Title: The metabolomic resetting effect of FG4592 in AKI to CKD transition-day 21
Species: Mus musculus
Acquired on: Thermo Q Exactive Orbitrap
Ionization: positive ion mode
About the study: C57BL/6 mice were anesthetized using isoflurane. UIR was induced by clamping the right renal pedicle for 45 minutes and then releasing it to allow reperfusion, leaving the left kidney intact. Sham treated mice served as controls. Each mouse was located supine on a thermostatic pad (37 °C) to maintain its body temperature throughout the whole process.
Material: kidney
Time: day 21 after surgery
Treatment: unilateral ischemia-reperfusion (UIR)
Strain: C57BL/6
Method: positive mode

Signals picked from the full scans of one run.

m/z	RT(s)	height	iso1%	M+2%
332.3	791	3.4e6	20	-
273.3	791	2.9e6	-	-
118.1	791	2.7e6	-	-
362.8	791	2.5e6	-	-
145.0	791	1.9e6	-	-
104.1	791	1.1e6	-	-
336.3	791	9.7e5	26	-
242.3	791	7.9e5	-	-
723.6	791	7.8e5	52	-
99.5	791	5.8e5	-	-
151.1	791	5.2e5	-	-
146.1	791	4.9e5	-	-
108.0	791	4.7e5	-	-
128.1	791	4.3e5	-	-
110.5	791	4.2e5	-	-
671.5	791	4.2e5	-	-
100.0	791	3.6e5	-	-
133.0	791	3.6e5	-	-
98.1	791	3.0e5	-	-
540.4	791	2.8e5	-	-
152.1	791	2.4e5	-	-
166.0	793	2.0e6	16	5
185.0	793	1.9e6	-	-
159.0	793	1.7e6	-	-
196.0	793	1.0e6	14	-
130.5	793	9.3e5	-	-
120.1	793	8.9e5	-	-
226.0	793	8.5e5	-	-
125.5	793	3.5e5	-	-
237.2	793	2.7e5	-	-
141.0	793	2.3e5	-	-
181.0	794	3.5e6	10	7
460.3	794	2.9e6	-	-
415.2	794	2.7e6	-	-
437.2	794	2.6e6	-	-
155.0	794	2.3e6	-	-
546.3	794	2.2e6	30	-
314.3	794	1.8e6	-	-
144.1	794	1.2e6	-	-
274.3	794	9.7e5	-	-
344.3	794	5.3e5	-	-
141.0	794	3.0e5	-	-
206.1	794	2.8e5	-	-
386.2	794	1.9e5	-	-
111.5	796	1.6e6	-	-
340.2	796	9.0e5	-	-
341.2	796	7.6e5	-	-
442.4	796	7.1e5	-	-
297.2	796	5.4e5	-	-
109.5	796	4.4e5	-	-
296.3	796	4.2e5	-	-
597.4	796	3.9e5	-	-
133.1	796	2.1e5	-	-
239.2	796	1.8e5	-	-
354.3	797	3.3e6	25	-
296.2	797	1.5e6	-	-
314.3	797	1.2e6	-	-
114.1	797	1.0e6	-	-
331.3	797	8.4e5	-	-
338.3	797	7.0e5	-	-
209.1	797	6.3e5	-	-
398.3	797	6.2e5	-	-
199.2	797	5.3e5	-	-
177.1	797	4.8e5	-	-
140.1	797	4.7e5	-	-
146.1	797	4.3e5	-	-
126.1	797	4.3e5	-	-
267.1	797	4.1e5	-	-
392.3	797	3.6e5	-	-
310.2	797	3.4e5	-	-
663.4	797	3.3e5	-	-
125.1	797	2.2e5	-	-
134.5	797	1.8e5	-	-
502.3	799	2.2e6	28	-
183.0	799	1.2e6	-	-
219.2	799	4.1e5	-	-
100.1	799	3.1e5	-	-
167.0	799	3.1e5	-	-
718.5	800	2.7e6	-	-
358.3	800	1.8e6	9	-
183.0	800	1.4e6	-	-
187.0	800	7.7e5	19	-
228.0	800	3.8e5	-	-
237.0	800	2.7e5	-	-
102.1	800	2.5e5	-	-
117.1	800	2.4e5	-	-
167.0	800	2.2e5	-	-
155.1	800	1.8e5	-	-
708.5	800	1.8e5	-	-
190.0	802	2.8e6	-	-
374.4	802	2.5e6	-	-
478.2	802	2.2e6	-	-
575.5	802	1.8e6	35	-
327.0	802	1.5e6	-	-
335.2	802	9.6e5	-	-
193.1	802	8.4e5	-	-
738.5	802	8.2e5	-	-
317.2	802	6.5e5	-	-
358.3	802	5.2e5	30	-
386.3	802	4.4e5	-	-
430.4	802	3.9e5	-	-
348.3	802	3.4e5	-	-
354.9	802	3.1e5	-	-
99.0	802	2.1e5	-	-
142.1	802	2.0e5	-	-
857.5	802	1.9e5	-	-
142.0	804	2.6e6	5	14
344.3	804	6.6e5	-	-
143.0	804	4.6e5	-	-
122.1	804	2.4e5	-	-
183.1	804	2.2e5	-	-
169.1	804	2.0e5	-	-
544.3	805	1.9e6	33	-
358.3	805	1.6e6	-	-
166.1	805	1.6e6	-	-
463.4	805	8.9e5	-	-
359.2	805	6.9e5	-	-
145.0	805	6.5e5	-	-
342.3	805	5.9e5	-	-
420.4	805	5.8e5	-	-
506.4	805	3.9e5	-	-
466.3	805	3.3e5	-	-
271.2	805	2.3e5	-	-
272.3	805	2.3e5	-	-
179.1	807	3.2e6	10	-
774.5	807	2.2e6	-	-
286.3	807	1.6e6	-	-
104.1	807	1.2e6	-	-
316.3	807	8.3e5	-	-
298.3	807	7.9e5	-	-
454.8	807	6.8e5	-	-
150.1	807	5.7e5	-	-
146.1	807	5.5e5	-	-
346.3	807	4.6e5	-	-
290.3	807	4.4e5	-	-
200.0	807	4.2e5	-	-
760.6	807	4.0e5	-	-
160.1	807	2.6e5	-	-
234.6	807	2.1e5	-	-
175.0	807	1.8e5	-	-
338.3	808	1.2e6	-	-
252.1	808	4.9e5	-	-
138.1	808	3.4e5	-	-
185.1	808	2.9e5	-	-
280.3	808	2.7e5	-	-
356.3	808	2.4e5	-	-
153.1	808	1.8e5	-	-
387.2	809	3.6e6	-	-
256.6	809	3.1e6	15	-
575.5	809	1.7e6	52	-
140.1	809	1.6e6	-	-
450.2	809	1.1e6	-	-
236.1	809	7.5e5	-	-
318.3	809	4.4e5	-	-
221.2	809	4.3e5	-	-
209.1	809	3.8e5	-	-
345.6	809	3.3e5	-	-
358.7	809	3.2e5	-	-
211.1	809	1.9e5	-	-
154.1	809	1.7e5	-	-
265.3	811	2.5e6	18	-
378.3	811	2.4e6	14	-
235.1	811	2.3e6	-	-
572.4	811	1.8e6	35	15
759.6	811	1.6e6	47	-
190.0	811	1.5e6	-	-
136.1	811	1.2e6	-	-
325.3	811	1.2e6	-	-
231.0	811	1.2e6	-	-
380.3	811	1.1e6	-	-
257.1	811	1.0e6	-	-
756.6	811	1.0e6	-	-
234.1	811	8.7e5	-	-
240.2	811	8.2e5	-	-
455.8	811	8.0e5	42	-
547.4	811	7.1e5	-	-
685.4	811	6.0e5	-	-
328.4	811	5.8e5	-	-
412.3	811	5.6e5	-	-
328.3	811	5.0e5	-	-
801.7	811	4.5e5	60	-
233.0	811	4.5e5	-	-
366.3	811	4.4e5	-	-
717.0	811	4.3e5	74	-
845.7	811	2.8e5	-	-
116.1	811	2.6e5	-	-
174.1	811	2.6e5	-	-
770.5	811	2.6e5	-	-
682.6	811	2.5e5	-	-
229.0	811	2.5e5	-	-
357.7	811	2.1e5	-	-
858.6	811	2.0e5	-	-
600.5	811	2.0e5	-	-
704.5	811	1.8e5	-	-
379.8	812	2.8e6	32	-
466.4	812	2.8e6	31	23
256.1	812	2.7e6	8	-
782.6	812	2.0e6	-	-
140.1	812	1.8e6	-	-
467.2	812	1.6e6	41	-
105.0	812	1.2e6	-	-
359.7	812	1.2e6	29	-
697.5	812	8.5e5	41	-
568.3	812	8.2e5	40	-
657.2	812	8.1e5	-	-
179.0	812	7.1e5	-	-
247.2	812	6.8e5	-	-
671.5	812	6.6e5	-	-
445.4	812	6.5e5	-	-
188.0	812	6.3e5	-	-
323.3	812	5.9e5	-	-
381.3	812	5.4e5	-	-
548.4	812	5.1e5	-	-
192.0	812	4.9e5	-	-
254.6	812	4.8e5	-	-
353.3	812	4.6e5	-	-
551.9	812	4.0e5	-	-
216.0	812	3.7e5	-	-
276.2	812	3.6e5	-	-
524.9	812	3.5e5	-	-
378.8	812	3.4e5	-	-
137.1	812	2.7e5	-	-
392.3	812	2.4e5	-	-
212.2	812	2.4e5	-	-
233.6	812	2.3e5	-	-
236.6	812	2.2e5	-	-
184.1	812	2.2e5	-	-
693.4	812	1.9e5	-	-
173.1	812	1.9e5	-	-
810.6	812	1.8e5	-	-
778.5	812	1.8e5	-	-
135.1	814	3.4e6	-	-
480.3	814	2.8e6	33	-
137.0	814	1.6e6	-	-
299.1	814	1.5e6	-	-
257.2	814	9.5e5	-	-
92.7	814	7.9e5	-	-
165.1	814	7.9e5	-	-
277.1	814	7.9e5	-	-
235.6	814	6.6e5	-	-
86.1	814	4.5e5	-	-
388.4	814	4.4e5	-	-
437.2	814	3.9e5	-	-
129.1	814	3.5e5	-	-
538.4	814	3.1e5	-	-
390.3	814	3.0e5	-	-
355.7	814	3.0e5	-	-
142.1	814	2.5e5	-	-
256.3	815	1.0e6	21	-
361.3	815	9.1e5	21	-
312.3	815	8.8e5	-	-
88.1	815	6.2e5	-	-
236.1	815	6.1e5	-	-
835.5	815	5.6e5	53	-
107.1	815	4.6e5	-	-
599.5	815	3.6e5	-	-
374.4	815	3.6e5	-	-
132.1	815	3.3e5	-	-
289.3	815	2.5e5	-	-
546.4	816	2.0e6	-	-
500.3	816	1.2e6	-	-
119.1	816	1.1e6	-	-
128.1	816	6.8e5	-	-
337.2	816	6.5e5	-	-
573.5	816	4.7e5	-	-
191.1	816	4.1e5	-	-
193.2	816	3.9e5	-	-
552.4	816	3.4e5	-	-
219.2	816	3.3e5	-	-
672.5	816	3.0e5	-	-
686.4	816	2.8e5	-	-
168.1	816	2.7e5	-	-
153.1	816	2.3e5	-	-
188.1	816	2.0e5	-	-
376.3	818	2.4e6	-	-
171.1	818	1.7e6	10	-
182.0	818	1.3e6	-	-
376.8	818	1.2e6	-	-
256.2	818	9.9e5	23	-
344.3	818	8.9e5	-	-
742.5	818	5.6e5	-	-
621.3	818	5.0e5	-	-
144.1	818	4.3e5	-	-
122.1	818	2.0e5	-	-
413.3	819	2.8e6	-	-
118.1	819	2.7e6	-	-
298.3	819	1.3e6	-	-
226.0	819	8.3e5	-	-
194.1	819	4.2e5	-	-
225.0	819	3.2e5	-	-
270.3	821	2.1e6	21	-
342.4	821	1.9e6	-	-
297.2	821	6.5e5	-	-
477.4	821	5.2e5	-	-
437.3	821	4.5e5	-	-
99.0	821	2.3e5	-	-
256.3	822	2.7e6	16	-
468.3	822	2.0e6	24	-
191.1	822	1.4e6	-	-
183.0	822	1.4e6	-	-
284.3	822	1.3e6	-	-
90.5	822	1.1e6	-	-
130.1	822	5.5e5	-	-
209.2	822	4.6e5	-	-
341.3	822	4.5e5	-	-
158.1	822	3.8e5	-	-
146.1	822	3.3e5	-	-
112.5	822	2.7e5	-	-
222.0	822	2.1e5	-	-
89.5	822	2.0e5	-	-
121.1	822	2.0e5	-	-
91.5	824	4.2e5	-	-
131.1	824	3.6e5	-	-
331.7	824	2.4e5	-	-
163.1	824	2.1e5	-	-
142.0	826	2.1e6	-	-
814.7	826	1.8e6	-	-
444.2	826	1.3e6	-	-
542.3	826	1.3e6	-	-
226.0	826	7.9e5	-	-
141.1	826	6.1e5	-	-
688.4	826	4.1e5	-	-
386.7	826	2.7e5	-	-
443.2	826	2.5e5	-	-
139.1	826	1.8e5	-	-
132.5	827	3.1e6	17	5
102.1	827	1.9e6	-	-
575.5	827	1.5e6	46	13
207.0	827	1.4e6	-	-
137.0	827	1.0e6	-	-
112.5	827	4.8e5	-	-
342.3	827	2.8e5	-	-
133.1	827	2.5e5	-	-
186.1	827	2.5e5	-	-
152.1	827	2.4e5	-	-
407.2	827	2.4e5	-	-
397.4	827	1.9e5	-	-
414.4	829	3.1e6	27	-
104.1	829	1.7e6	-	-
452.3	829	1.5e6	-	-
784.6	829	1.3e6	-	-
664.4	829	8.2e5	-	-
219.2	829	8.0e5	-	-
130.1	829	5.0e5	-	-
278.2	829	3.5e5	-	-
354.4	829	3.1e5	-	-
152.1	829	1.9e5	-	-
135.1	829	1.8e5	-	-
414.4	830	2.2e6	39	-
490.4	830	1.3e6	-	-
468.4	830	1.2e6	-	-
494.3	830	1.1e6	28	-
442.4	830	1.0e6	-	-
424.4	830	1.0e6	-	-
739.5	830	5.4e5	-	-
144.1	830	4.9e5	-	-
745.6	830	4.8e5	-	-
354.3	830	3.0e5	-	-
774.6	830	3.0e5	-	-
318.3	830	2.7e5	-	-
520.3	830	2.6e5	-	-
167.0	830	2.5e5	-	-
270.3	830	2.3e5	-	-
117.1	830	2.2e5	-	-
814.7	832	2.1e6	-	-
432.2	832	1.9e6	-	-
453.2	832	1.2e6	34	-
114.1	832	9.5e5	-	-
199.2	832	9.4e5	-	-
119.1	832	9.2e5	-	-
518.3	832	7.0e5	-	-
209.0	832	6.3e5	-	-
135.1	832	6.2e5	-	-
814.6	832	5.3e5	-	-
186.1	832	5.1e5	-	-
92.7	832	3.8e5	-	-
237.2	832	3.4e5	-	-
789.5	832	3.0e5	-	-
370.4	832	2.1e5	-	-
374.4	832	2.1e5	-	-
275.2	832	1.9e5	-	-
172.1	832	1.9e5	-	-
175.1	832	1.9e5	-	-
688.5	832	1.9e5	-	-
188.1	832	1.8e5	-	-
88.1	833	8.4e5	-	-
534.5	833	5.6e5	-	-
801.7	833	4.8e5	-	-
844.7	833	3.8e5	-	-
655.3	833	2.3e5	-	-
789.7	833	1.8e5	-	-
352.4	835	3.0e6	19	-
118.1	835	2.8e6	-	-
132.1	835	1.7e6	-	-
156.0	835	1.2e6	-	-
330.3	835	1.0e6	-	-
198.2	835	7.1e5	-	-
178.1	835	7.1e5	-	-
385.3	835	4.4e5	-	-
244.2	835	4.2e5	-	-
